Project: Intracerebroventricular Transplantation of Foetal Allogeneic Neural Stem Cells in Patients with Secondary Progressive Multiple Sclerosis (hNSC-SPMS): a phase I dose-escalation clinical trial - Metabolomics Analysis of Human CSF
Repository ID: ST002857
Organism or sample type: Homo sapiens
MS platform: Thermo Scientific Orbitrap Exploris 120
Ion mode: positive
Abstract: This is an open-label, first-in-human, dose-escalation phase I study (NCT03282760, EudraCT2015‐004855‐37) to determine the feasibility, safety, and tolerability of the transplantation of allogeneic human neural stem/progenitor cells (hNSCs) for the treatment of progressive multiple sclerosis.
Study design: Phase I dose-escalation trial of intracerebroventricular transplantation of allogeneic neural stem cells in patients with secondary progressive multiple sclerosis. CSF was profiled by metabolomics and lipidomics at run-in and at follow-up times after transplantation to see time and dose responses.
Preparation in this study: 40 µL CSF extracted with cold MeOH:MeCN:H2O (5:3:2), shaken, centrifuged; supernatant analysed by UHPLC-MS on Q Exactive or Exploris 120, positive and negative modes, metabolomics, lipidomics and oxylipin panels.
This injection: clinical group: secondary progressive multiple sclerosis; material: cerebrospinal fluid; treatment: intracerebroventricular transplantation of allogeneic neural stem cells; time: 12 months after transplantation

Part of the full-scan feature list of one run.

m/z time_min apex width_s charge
425.1096 2.72 9.5e5 1 1
385.2926 2.73 1.3e6 1 1
280.2635 2.73 9.2e6 1 1
341.2663 2.74 1.6e6 1 1
427.3031 2.75 3.3e6 1 1
376.3187 2.76 4.9e6 2 1
336.3262 2.76 2.1e6 2 1
297.2401 2.76 9.2e5 2 1
545.0797 2.79 3.1e6 1 1
352.3211 2.79 1.2e6 2 1
445.1201 2.80 1.9e6 2 1
226.9514 2.80 2.5e7 2 1
463.1308 2.80 2.2e7 2 1
90.9768 2.80 1.0e7 2 1
158.9641 2.80 5.5e6 2 1
362.9264 2.80 5.5e6 2 1
430.9139 2.80 4.5e6 2 1
294.9390 2.80 3.2e6 1 1
498.9015 2.80 1.9e6 2 1
531.3871 2.80 1.2e6 3 1
486.1467 2.80 1.1e6 2 1
216.9227 2.80 1.0e6 2 -
566.8889 2.80 9.8e5 4 1
425.2148 2.81 1.6e6 21 1
487.3608 2.81 2.6e6 3 1
443.3345 2.82 2.6e6 3 1
857.1860 2.82 2.2e6 3 1
374.3030 2.83 5.8e6 3 1
331.2844 2.84 4.3e6 2 1
313.2738 2.84 3.1e6 1 1
773.0739 2.84 1.9e6 2 1
338.3418 2.85 5.0e7 2 1
850.2517 2.85 2.1e6 2 1
113.0711 2.85 1.2e6 1 -
399.3082 2.86 3.5e6 2 1
582.2077 2.87 3.5e6 3 1
544.1092 2.87 1.3e6 2 1
177.0397 2.87 9.2e5 2 -
559.1313 2.88 7.9e8 2 1
554.1765 2.88 1.2e8 3 1
371.1013 2.88 6.9e7 2 1
519.1391 2.88 5.4e7 2 1
563.1254 2.88 2.4e7 2 1
537.1499 2.88 1.4e7 3 1
627.1193 2.88 6.1e6 2 1
223.0636 2.88 5.8e6 2 1
581.1136 2.88 3.4e6 2 1
575.1059 2.88 3.2e6 2 1
355.0699 2.88 3.1e6 2 1
167.0554 2.88 2.6e6 2 -
297.0825 2.88 2.3e6 2 -
355.2820 2.88 2.2e6 3 1
190.0714 2.88 2.1e6 2 -
503.1077 2.88 2.0e6 2 1
149.0449 2.88 1.9e6 2 -
374.0968 2.88 1.8e6 2 1
248.0590 2.88 1.4e6 2 -
299.0616 2.88 9.5e5 2 -
224.0633 2.88 9.0e5 2 -
558.1704 2.88 3.3e6 3 -
445.1202 2.88 1.8e6 4 1
545.0794 2.88 1.5e6 2 1
709.1488 2.88 9.7e5 1 1
855.2069 2.90 2.4e7 2 1
374.3030 2.90 1.6e6 2 1
463.1309 2.90 1.4e6 2 -
815.2148 2.91 1.0e6 5 1
353.2663 2.92 4.1e6 1 1
331.2844 2.92 4.6e6 2 1
313.2738 2.92 2.5e6 2 1
855.2068 2.93 2.4e7 3 1
709.1487 2.93 1.4e7 1 1
850.2516 2.94 9.1e6 3 1
554.1763 2.94 5.3e6 4 1
704.1934 2.94 3.7e6 1 1
81.0448 2.95 3.3e6 6 -
113.0711 2.95 2.2e6 1 -
83.0605 2.95 1.1e6 1 -
124.0870 2.95 1.1e6 1 -
485.1128 2.96 2.3e6 17 1
144.9822 2.97 3.1e6 22 1
90.9768 2.97 2.5e6 9 -
709.1487 2.99 9.2e6 2 1
704.1934 2.99 2.5e6 2 1
256.2635 3.01 5.2e6 1 1
338.3418 3.01 5.6e6 3 1
413.3239 3.02 9.8e5 2 1
282.2791 3.03 4.4e7 1 1
635.1294 3.05 6.1e6 2 1
630.1745 3.05 3.6e6 2 1
703.1174 3.05 3.3e6 2 1
595.1373 3.05 1.4e6 2 1
649.1456 3.06 2.8e6 1 1
282.2792 3.10 4.3e6 2 1
499.1284 3.11 1.6e7 1 1
494.1731 3.11 6.0e6 1 1
445.1202 3.11 3.5e6 2 1
477.1465 3.11 1.1e6 1 1
376.3186 3.12 1.4e7 2 1
354.3367 3.12 3.3e6 2 1
408.3086 3.12 1.6e6 2 1
336.3262 3.12 1.1e6 2 1
455.3345 3.13 1.4e6 2 1
158.9641 3.14 1.3e6 14 -
485.3452 3.17 1.0e6 1 1
619.0985 3.22 6.2e6 2 1
614.1432 3.22 1.3e6 2 1
359.3157 3.25 1.3e6 2 1
695.0967 3.26 3.0e6 2 1
690.1413 3.26 1.9e6 1 1
635.1302 3.26 1.0e6 2 1
647.1662 3.27 6.8e6 2 1
642.2109 3.27 4.2e6 2 1
628.1955 3.30 1.1e8 3 1
619.0990 3.30 2.1e6 3 1
658.2234 3.30 1.1e6 3 1
223.0637 3.31 2.1e7 2 1
445.1202 3.31 9.5e6 2 1
611.1687 3.31 4.0e6 3 1
577.1270 3.31 1.6e6 2 1
649.1246 3.31 1.4e6 3 1
248.0590 3.31 1.2e6 3 -
633.1503 3.32 5.3e8 2 1
593.1581 3.32 2.0e7 2 1
371.1013 3.32 1.8e7 2 1
632.1900 3.32 4.9e6 3 -
355.0700 3.32 3.6e6 3 1
224.0632 3.32 3.5e6 2 1
656.2266 3.32 3.0e6 3 1
241.0743 3.32 1.1e6 2 -
389.1120 3.32 1.0e6 3 1
297.0826 3.32 9.3e5 2 -
701.1381 3.32 4.4e6 3 1
655.1325 3.32 3.6e6 3 1
519.1389 3.33 1.0e6 1 1
785.1465 3.36 4.1e6 2 1
780.1912 3.36 9.6e5 1 1
359.3157 3.38 1.8e6 2 1
783.1673 3.40 9.6e6 1 1
778.2121 3.40 2.5e6 2 1
707.1695 3.44 9.2e5 3 1
675.4235 3.47 1.5e6 3 1
783.1674 3.49 4.4e6 2 1
778.2121 3.49 1.0e6 2 1
857.1862 3.50 3.6e6 5 1
852.2309 3.50 1.5e6 5 1
917.1532 3.50 9.4e5 3 1
785.1467 3.56 1.2e6 2 1
310.3105 3.59 4.2e6 2 1
723.1647 3.61 2.1e6 2 1
362.9264 3.61 1.7e6 23 -
498.9015 3.61 9.7e5 12 1
721.1852 3.62 3.4e6 4 1
90.9768 3.62 2.7e6 19 -
158.9641 3.62 1.5e6 22 -
716.2298 3.63 1.1e6 4 1
709.1489 3.64 1.4e6 2 1
785.1473 3.70 3.0e6 2 1
336.3262 3.70 1.6e6 2 1
568.1920 3.71 3.8e6 2 1
573.1473 3.72 1.2e7 2 1
741.1959 3.73 1.2e7 3 1
371.1013 3.73 4.6e6 2 1
519.1390 3.73 4.2e6 2 1
223.0637 3.73 1.6e6 2 1
403.2328 3.73 1.1e6 1 1
297.0825 3.73 1.1e6 3 -
802.2479 3.73 1.1e6 4 1
776.2330 3.73 5.1e7 4 1
805.1687 3.73 2.4e6 4 -
781.1879 3.74 1.8e8 4 1
709.1490 3.74 4.6e6 2 1
803.1702 3.75 4.0e6 4 1
806.1682 3.75 1.0e6 4 1
785.1490 3.75 2.5e6 2 1
804.2652 3.75 1.9e6 4 -
806.2619 3.75 1.1e6 4 -
805.2656 3.77 1.4e6 4 -
925.2715 3.77 1.1e6 5 1
924.2708 3.77 1.1e6 8 -
540.8896 3.78 1.1e6 2 1
929.2258 3.78 4.8e6 4 1
559.1316 3.78 4.0e6 3 1
633.1506 3.78 3.5e6 3 1
425.2148 3.78 2.9e6 3 1
294.9390 3.78 2.7e6 2 -
608.8773 3.78 1.1e6 2 1
74.0964 3.78 1.1e6 3 -
226.9515 3.79 2.3e7 2 1
90.9768 3.79 1.4e7 2 1
430.9139 3.79 7.0e6 2 1
362.9264 3.79 6.3e6 2 1
158.9641 3.79 5.8e6 2 -
498.9015 3.79 4.6e6 2 1
566.8888 3.79 3.4e6 2 1
543.1005 3.79 2.8e6 2 1
634.8765 3.79 2.5e6 2 -
702.8640 3.79 2.3e6 2 1
595.2226 3.79 2.1e6 2 1
485.1128 3.79 1.8e6 3 1
